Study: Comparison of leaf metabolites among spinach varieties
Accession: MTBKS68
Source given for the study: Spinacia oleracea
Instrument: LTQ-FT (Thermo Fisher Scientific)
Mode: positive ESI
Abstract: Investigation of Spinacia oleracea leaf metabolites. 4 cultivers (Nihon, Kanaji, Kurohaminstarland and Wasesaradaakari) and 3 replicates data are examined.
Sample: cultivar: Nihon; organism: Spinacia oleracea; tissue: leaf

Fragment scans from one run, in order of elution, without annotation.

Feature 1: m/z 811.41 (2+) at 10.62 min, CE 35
666.23 11
680.33 45
722.72 6
723.44 6
728.10 7
736.95 100
788.47 18
793.64 7
1066.54 6
1164.50 7
1165.51 18
1166.58 4
1222.49 6

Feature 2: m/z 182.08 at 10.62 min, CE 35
136.20 26
165.17 100

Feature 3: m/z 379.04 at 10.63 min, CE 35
309.97 33
310.98 100

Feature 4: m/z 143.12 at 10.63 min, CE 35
97.31 5
122.10 4
125.25 100

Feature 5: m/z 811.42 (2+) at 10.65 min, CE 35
666.08 13
666.98 4
679.80 14
680.51 50
722.92 18
727.93 7
736.72 100
737.53 25
788.33 18
789.00 6
793.33 6
794.00 7
1065.45 5
1066.45 7
1164.54 10
1165.51 16
1166.61 6
1221.47 5
1222.49 8

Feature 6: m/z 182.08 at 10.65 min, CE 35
136.18 27
165.13 100

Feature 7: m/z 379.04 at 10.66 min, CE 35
309.98 29
310.98 100

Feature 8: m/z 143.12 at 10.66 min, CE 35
97.28 6
122.37 4
125.15 100

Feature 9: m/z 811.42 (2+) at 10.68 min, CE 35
666.19 14
666.83 6
680.23 53
680.91 18
722.79 14
723.43 5
727.72 5
728.35 8
736.71 100
737.41 36
788.58 22
793.55 18
995.50 5
1066.40 6
1164.62 10
1165.52 22
1166.64 5
1221.57 4
1222.49 9

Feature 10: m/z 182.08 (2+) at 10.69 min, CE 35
136.19 26
165.12 100

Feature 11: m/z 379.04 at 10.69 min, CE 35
310.15 39
311.00 100

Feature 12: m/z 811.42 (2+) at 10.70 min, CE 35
666.18 15
680.24 41
680.97 13
722.79 11
736.89 100
788.52 16
793.65 14
1065.66 4
1066.50 7
1164.51 6
1165.53 15
1166.52 6
1222.51 6

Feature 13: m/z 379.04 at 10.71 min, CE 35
310.10 37
311.03 100

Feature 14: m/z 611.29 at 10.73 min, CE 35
195.19 11
196.22 10
236.22 5
237.25 8
365.17 7
366.21 12
367.27 10
368.15 6
369.14 8
370.24 6
397.23 43
398.22 88
399.23 89
436.18 8
437.16 12
438.22 13
448.17 24
449.20 68
450.18 100
565.83 5
578.47 13
579.30 44
594.26 6

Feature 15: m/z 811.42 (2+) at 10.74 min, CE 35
666.13 13
666.93 5
679.86 17
680.50 44
722.72 13
723.55 5
727.98 10
736.92 100
788.30 17
789.08 9
793.58 11
995.42 5
1065.56 4
1066.44 8
1164.64 8
1165.53 15
1166.49 7
1222.55 7

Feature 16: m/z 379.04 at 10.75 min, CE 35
310.01 30
310.98 100

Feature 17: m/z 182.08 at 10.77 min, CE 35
136.21 23
165.13 100

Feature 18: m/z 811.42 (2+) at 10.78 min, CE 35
665.77 4
666.48 15
680.16 48
680.93 19
722.81 16
723.59 6
728.03 6
736.79 100
737.47 35
788.30 20
788.94 9
793.69 11
1066.53 8
1164.50 7
1165.49 19
1166.54 8
1222.53 8

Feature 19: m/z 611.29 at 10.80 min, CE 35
195.18 11
196.16 10
224.26 4
236.30 5
237.23 7
365.25 6
366.23 9
367.27 9
368.23 7
369.17 8
370.18 6
397.27 39
398.25 69
399.22 91
436.02 7
437.20 10
438.25 15
448.24 26
449.28 90
450.19 100
578.26 6
579.26 50
593.31 7

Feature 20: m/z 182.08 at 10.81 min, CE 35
136.20 26
165.12 100

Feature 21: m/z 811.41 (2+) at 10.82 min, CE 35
666.24 11
680.24 43
680.96 11
722.71 8
723.43 6
727.76 5
736.89 100
737.94 6
788.33 16
788.96 5
793.44 5
794.04 7
995.53 4
1066.45 7
1164.44 8
1165.47 16
1166.50 6
1222.49 7

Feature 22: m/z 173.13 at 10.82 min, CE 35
57.47 12
59.40 34
88.38 7
95.50 5
100.77 10
114.57 8
115.25 5
117.27 36
119.05 5
127.16 51
129.21 7
130.54 17
131.33 47
132.15 28
137.29 7
141.14 23
145.28 67
150.03 9
151.36 10
152.89 5
155.07 100
156.15 47
158.33 9
159.18 14
161.17 18
164.12 13
164.77 12

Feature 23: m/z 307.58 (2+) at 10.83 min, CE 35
130.15 88
131.15 5
179.22 8
242.79 35
269.81 35
275.72 58
298.55 73
299.21 24
355.10 100
356.09 17
381.04 10
409.03 13
484.07 63
485.06 8
538.01 13

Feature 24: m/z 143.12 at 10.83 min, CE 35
97.31 12
102.20 5
115.21 5
122.26 12
125.17 100

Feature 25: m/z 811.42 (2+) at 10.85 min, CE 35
666.24 16
666.95 5
680.19 48
680.91 17
722.77 14
723.51 5
727.88 7
736.75 100
737.37 25
788.22 19
789.00 9
793.66 7
1066.45 9
1164.44 10
1165.52 17
1166.62 5
1222.50 8

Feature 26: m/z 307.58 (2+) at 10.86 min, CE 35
130.14 100
131.16 5
179.25 7
242.76 46
269.66 36
270.38 7
275.59 52
276.36 12
298.58 85
299.40 25
355.09 99
356.16 21
357.15 6
380.99 6
409.12 16
466.05 4
484.11 66
485.14 16
486.26 5
538.18 15
539.21 6

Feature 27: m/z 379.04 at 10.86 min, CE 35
309.99 29
310.99 100

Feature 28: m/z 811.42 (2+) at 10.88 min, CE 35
666.46 11
680.17 46
680.93 16
723.15 18
736.77 100
737.56 32
788.52 23
793.63 10
1066.45 8
1164.51 7
1165.49 18
1166.64 5
1222.53 7

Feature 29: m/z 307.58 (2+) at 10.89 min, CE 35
130.17 92
131.25 6
179.19 6
242.78 31
269.76 32
275.66 57
298.68 100
355.07 98
356.08 14
381.11 5
409.12 12
484.03 54
485.09 12
538.04 16
539.15 4

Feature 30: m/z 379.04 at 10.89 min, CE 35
310.00 32
310.96 100

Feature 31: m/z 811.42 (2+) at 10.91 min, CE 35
666.24 16
667.04 4
679.79 13
680.47 60
722.65 9
723.26 9
727.77 6
728.46 5
736.73 100
737.45 42
788.53 26
793.71 10
995.41 5
1065.46 5
1066.44 8
1164.52 10
1165.50 19
1166.55 6
1222.54 9

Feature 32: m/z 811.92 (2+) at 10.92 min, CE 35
666.12 7
666.85 11
680.20 29
680.92 47
722.64 5
723.46 16
728.33 6
736.63 34
737.42 100
788.90 27
794.07 10
1066.47 7
1067.44 7
1164.50 5
1165.49 13
1166.48 16
1167.37 6
1222.64 5
1223.52 7

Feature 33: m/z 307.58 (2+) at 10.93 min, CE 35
130.25 90
131.22 7
179.10 8
242.77 35
269.75 40
275.76 46
298.53 74
299.23 18
355.03 100
355.98 12
381.21 4
409.13 10
484.15 53
485.16 9
538.13 14

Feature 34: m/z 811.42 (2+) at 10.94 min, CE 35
666.26 11
680.17 38
680.80 11
722.71 9
728.07 5
736.87 100
788.35 16
789.10 5
793.99 6
1066.39 7
1164.41 7
1165.43 15
1166.57 5
1222.50 8

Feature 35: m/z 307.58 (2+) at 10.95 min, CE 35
130.23 94
131.31 4
179.13 9
242.60 29
243.21 7
244.17 5
269.70 39
275.75 49
298.64 99
299.61 4
355.09 100
356.11 11
357.09 5
380.95 7
409.01 11
484.10 52
485.09 12
538.15 15

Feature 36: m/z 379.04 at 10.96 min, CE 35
310.13 46
311.01 100

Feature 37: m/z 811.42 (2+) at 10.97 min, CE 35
666.30 18
679.80 10
680.44 59
681.37 5
722.65 11
723.31 9
728.49 4
736.79 100
737.56 28
788.45 28
793.20 4
794.00 7
1065.61 6
1066.55 8
1164.68 7
1165.54 17
1166.51 6
1222.50 11

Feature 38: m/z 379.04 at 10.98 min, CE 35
310.03 31
310.99 100

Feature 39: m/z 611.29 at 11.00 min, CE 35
195.25 14
196.26 11
236.18 4
237.35 4
365.23 7
366.30 12
367.30 9
368.35 4
369.26 11
370.21 10
397.20 41
398.21 72
399.32 87
436.35 7
437.16 16
438.21 14
448.32 25
449.28 100
450.19 90
578.47 6
579.33 47
593.32 9

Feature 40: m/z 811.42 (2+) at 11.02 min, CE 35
666.23 17
666.92 5
680.23 54
680.95 15
722.75 12
723.44 4
728.06 9
736.77 100
737.50 29
788.24 15
788.99 10
793.68 7
1065.54 5
1066.47 8
1164.40 9
1165.46 18
1166.38 7
1221.58 4
1222.51 7
1223.36 4
